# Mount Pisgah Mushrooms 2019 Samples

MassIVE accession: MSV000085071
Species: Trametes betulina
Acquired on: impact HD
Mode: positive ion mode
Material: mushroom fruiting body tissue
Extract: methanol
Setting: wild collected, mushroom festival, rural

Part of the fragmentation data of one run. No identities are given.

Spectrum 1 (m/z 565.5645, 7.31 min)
[[105.0410,4],[184.9597,3],[281.2820,21],[282.2661,99],[283.2693,20],[284.2735,3],[299.2937,23],[300.2979,5],[309.3127,16],[310.2985,100],[311.3005,30],[327.3250,25],[328.3324,4],[565.5623,9]]

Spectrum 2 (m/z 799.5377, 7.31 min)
[[122.0681,2],[145.0515,2],[175.0413,2],[184.0523,11],[311.2438,2],[335.2439,2],[337.2639,2],[355.1687,2],[519.2892,15],[520.2931,3],[521.3049,14],[522.3063,2],[798.0234,2],[799.5386,100]]

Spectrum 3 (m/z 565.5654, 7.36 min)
[[281.2814,19],[282.2654,100],[283.2696,22],[284.2733,3],[299.2928,25],[300.2956,9],[309.3138,21],[310.2986,95],[311.3018,25],[327.3248,22],[328.3313,8],[565.5645,10]]

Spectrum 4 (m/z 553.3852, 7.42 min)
[[80.9177,8],[105.0418,14],[145.0507,8],[176.0497,9],[184.9624,7],[262.2400,7],[276.2551,8],[313.1685,100],[314.1729,28],[536.4968,8],[550.6257,63],[551.3544,70],[551.6312,33],[553.3878,59]]

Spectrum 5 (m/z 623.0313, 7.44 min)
[[282.2670,10],[289.9286,7],[331.9404,9],[351.9497,9],[393.9622,20],[413.9677,13],[415.9672,12],[455.9812,25],[475.9883,13],[477.9827,36],[540.0032,100],[541.0038,14],[558.0179,32],[623.0296,100]]

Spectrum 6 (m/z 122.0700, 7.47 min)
[[77.0071,77],[78.0048,6],[79.0230,31],[80.0194,4],[95.0198,24],[96.0216,7],[103.0256,68],[104.0274,5],[105.0174,38],[105.0412,100],[106.0007,4],[106.0435,16]]

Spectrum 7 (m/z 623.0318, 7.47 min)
[[145.0518,6],[292.9060,6],[331.9432,9],[351.9526,8],[393.9663,6],[413.9675,8],[415.9675,14],[455.9838,13],[475.9850,19],[477.9838,23],[540.0046,82],[541.0128,6],[558.0095,25],[623.0314,100]]

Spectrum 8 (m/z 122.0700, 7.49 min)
[[77.0067,59],[78.0106,10],[79.0233,42],[95.0202,23],[102.0439,4],[103.0259,82],[105.0174,47],[105.0411,100],[106.0449,10]]

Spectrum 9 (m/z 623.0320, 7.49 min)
[[145.0522,5],[290.9173,6],[331.9383,8],[351.9495,9],[393.9619,24],[413.9660,12],[415.9650,14],[455.9851,18],[475.9906,21],[477.9861,34],[540.0030,88],[541.0089,12],[558.0143,26],[623.0292,100]]

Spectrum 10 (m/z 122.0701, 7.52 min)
[[77.0071,49],[79.0225,29],[95.0197,15],[103.0251,57],[104.0301,13],[105.0168,37],[105.0417,100],[106.0448,9]]

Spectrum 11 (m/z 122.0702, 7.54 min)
[[77.0064,43],[79.0239,59],[80.0245,7],[83.0287,6],[95.0198,43],[96.0194,5],[103.0262,84],[104.0293,11],[105.0182,31],[105.0419,100],[106.0437,24]]

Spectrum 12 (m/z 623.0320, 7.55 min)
[[289.9344,5],[309.9424,5],[351.9476,9],[353.9491,6],[393.9648,18],[413.9702,13],[415.9688,13],[455.9790,14],[475.9937,11],[477.9838,30],[540.0034,72],[541.0093,11],[558.0152,22],[623.0322,100]]
